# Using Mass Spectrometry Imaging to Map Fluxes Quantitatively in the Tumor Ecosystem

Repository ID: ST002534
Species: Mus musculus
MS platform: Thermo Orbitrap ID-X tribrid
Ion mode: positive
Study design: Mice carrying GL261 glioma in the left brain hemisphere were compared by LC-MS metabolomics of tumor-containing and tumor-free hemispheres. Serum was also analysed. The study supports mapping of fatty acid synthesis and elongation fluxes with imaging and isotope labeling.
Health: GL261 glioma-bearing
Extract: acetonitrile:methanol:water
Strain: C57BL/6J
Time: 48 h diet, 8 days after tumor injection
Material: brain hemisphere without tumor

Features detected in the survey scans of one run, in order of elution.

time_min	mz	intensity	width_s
8.59	108.081	2.3e3	15
8.62	212.092	5.8e4	10
8.62	257.973	2.8e3	23
8.65	93.045	8.0e3	12
8.65	250.038	6.9e3	15
8.65	131.118	6.4e3	10
8.65	202.968	4.3e3	40
8.65	126.066	3.8e3	35
8.65	78.009	3.1e3	33
8.65	126.091	2.6e3	33
8.68	352.929	6.2e4	25
8.68	726.845	1.8e4	35
8.68	121.086	1.1e4	25
8.68	190.107	1.1e4	42
8.68	390.882	6.6e3	44
8.68	226.180	5.4e3	42
8.68	748.827	4.6e3	21
8.72	394.891	4.4e4	275
8.72	177.975	2.0e4	29
8.72	411.918	1.7e4	264
8.72	306.075	1.0e4	10
8.72	95.060	8.5e3	15
8.72	157.028	5.7e3	44
8.72	150.055	5.5e3	27
8.72	72.081	4.4e3	12
8.72	99.055	3.9e3	25
8.72	102.055	3.5e3	15
8.72	176.989	2.2e3	19
8.75	87.044	1.2e4	25
8.75	406.146	1.1e4	8
8.75	115.087	6.0e3	12
8.75	240.071	5.8e3	10
8.75	103.131	4.8e3	25
8.75	393.920	4.8e3	35
8.78	130.159	1.4e4	19
8.78	245.027	7.0e3	12
8.78	89.060	5.9e3	15
8.78	273.955	5.4e3	44
8.78	116.071	5.3e3	31
8.78	217.998	2.7e3	21
8.78	204.089	2.2e3	12
8.81	88.111	2.2e4	8
8.81	138.091	1.7e4	15
8.81	103.075	6.9e3	15
8.81	123.080	5.1e3	63
8.81	134.118	3.6e3	17
8.81	400.970	3.6e3	8
8.81	97.076	3.5e3	21
8.84	516.968	6.3e4	10
8.84	341.003	4.1e4	12
8.84	136.062	2.5e4	46
8.84	692.932	2.2e4	12
8.84	498.957	1.5e4	12
8.84	538.950	1.2e4	12
8.84	527.034	9.3e3	8
8.84	362.985	8.8e3	12
8.84	540.913	8.0e3	10
8.84	131.118	7.8e3	15
8.84	714.914	7.4e3	10
8.84	716.877	7.2e3	12
8.84	139.123	6.6e3	29
8.84	148.060	6.0e3	63
8.84	100.112	4.6e3	73
8.84	103.956	3.4e3	14
8.84	110.060	2.9e3	17
8.88	90.091	1.4e4	31
8.88	113.107	6.4e3	23
8.88	188.070	5.9e3	21
8.88	171.149	5.2e3	25
8.88	118.065	4.3e3	21
8.88	206.154	3.6e3	12
8.91	74.096	5.3e4	29
8.91	145.134	1.1e4	29
8.91	74.096	1.1e4	33
8.91	114.091	8.1e3	23
8.91	100.076	6.4e3	34
8.94	212.092	4.2e4	13
8.94	260.197	3.4e4	12
8.94	353.003	1.4e4	10
8.94	424.102	8.3e3	8
8.94	371.014	8.2e3	8
8.97	640.046	3.3e4	10
8.97	546.978	6.7e3	8
8.97	205.155	5.6e3	17
8.97	427.378	2.8e3	29
9.01	104.101	1.2e4	21
9.01	266.967	8.4e3	11
9.01	816.011	5.9e3	8
9.04	614.773	8.3e3	17
9.04	86.060	7.9e3	19
9.04	111.055	7.5e3	17
9.07	105.104	5.8e4	13
9.07	105.109	3.1e4	17
9.07	728.809	2.6e4	40
9.07	104.117	1.4e4	13
9.07	104.096	1.3e4	13
9.07	340.019	1.2e4	9
9.07	88.076	1.1e4	13
9.07	121.086	1.1e4	21
9.07	123.100	8.4e3	38
9.07	104.091	7.8e3	13
9.07	89.060	7.4e3	32
9.07	104.125	6.3e3	13
9.07	111.092	6.2e3	25
9.07	104.081	5.5e3	23
9.07	191.091	5.3e3	19
9.10	173.477	4.1e4	17
9.10	86.096	1.2e4	15
9.10	112.051	1.2e4	36
9.10	116.071	6.3e3	21
9.10	123.964	6.0e3	46
9.10	104.425	5.7e3	17
9.13	104.103	4.4e4	8
9.13	173.478	3.7e4	19
9.13	104.100	1.4e4	13
9.13	759.279	9.9e3	13
9.13	104.113	9.6e3	17
9.13	104.094	7.8e3	13
9.13	553.846	3.7e3	50
9.16	523.998	6.8e4	11
9.16	104.102	2.5e4	13
9.16	88.076	1.6e4	9
9.16	750.791	1.5e4	122
9.16	83.060	1.2e4	15
9.16	131.118	1.0e4	15
9.16	779.609	9.5e3	15
9.16	104.115	8.2e3	17
9.16	104.088	7.8e3	11
9.16	770.765	7.2e3	38
9.16	104.037	7.1e3	21
9.16	104.081	5.5e3	15
9.16	103.789	5.2e3	15
9.16	132.056	5.1e3	38
9.16	104.139	5.1e3	13
9.19	87.044	8.8e3	13
9.19	104.099	6.9e3	21
9.19	126.101	5.8e3	27
9.19	100.112	5.2e3	21
9.19	78.009	5.1e3	17
9.23	341.003	2.8e4	9
9.23	109.076	1.6e4	11
9.23	130.159	1.3e4	11
9.23	164.128	7.2e3	8
9.23	529.903	4.4e3	19
9.26	212.092	4.8e4	23
9.26	178.975	1.5e4	8
9.26	184.073	1.4e4	15
9.26	139.018	7.1e3	54
9.29	121.966	1.2e4	15
9.29	265.112	7.5e3	17
9.29	157.028	5.6e3	6
9.29	234.077	3.8e3	39
9.29	122.071	3.7e3	12
9.32	102.128	4.8e4	191
9.32	138.091	1.5e4	23
9.32	203.085	1.1e4	13
9.35	126.103	3.1e4	23
9.35	109.076	3.1e4	16
9.35	131.118	8.9e3	39
9.35	158.154	7.6e3	29
9.35	72.081	6.0e3	42
9.35	130.086	3.8e3	35
9.35	125.071	3.1e3	19
9.35	127.050	2.3e3	31
9.38	352.928	4.7e4	56
9.38	152.070	7.7e3	16
9.38	134.117	4.5e3	13
9.42	132.077	1.4e4	14
9.42	170.117	3.8e3	21
9.42	157.080	3.7e3	45
9.42	114.055	2.9e3	14
9.45	98.984	3.8e4	228
9.45	178.975	1.3e4	12
9.45	83.060	1.1e4	55
9.45	253.965	1.0e4	224
9.45	190.107	8.8e3	43
9.45	123.100	7.7e3	14
9.45	147.076	7.5e3	49
9.45	115.087	6.9e3	19
9.45	779.519	4.6e3	15
9.45	116.002	4.4e3	14
9.45	145.985	3.6e3	33
9.45	202.967	3.5e3	107
9.45	147.113	2.4e3	27
9.48	81.045	6.6e4	50
9.48	145.134	1.2e4	27
9.48	121.086	9.2e3	19
9.48	166.086	7.7e3	25
9.48	95.060	6.7e3	23
9.48	100.076	5.7e3	29
9.48	175.144	5.2e3	12
9.48	132.056	4.9e3	37
9.48	118.065	4.0e3	29
9.48	91.054	3.4e3	29
9.48	214.099	3.2e3	45
9.48	252.144	2.9e3	16
9.51	184.073	1.2e4	33
9.51	188.070	6.2e3	21
9.51	392.915	4.3e3	93
9.51	176.961	3.1e3	31
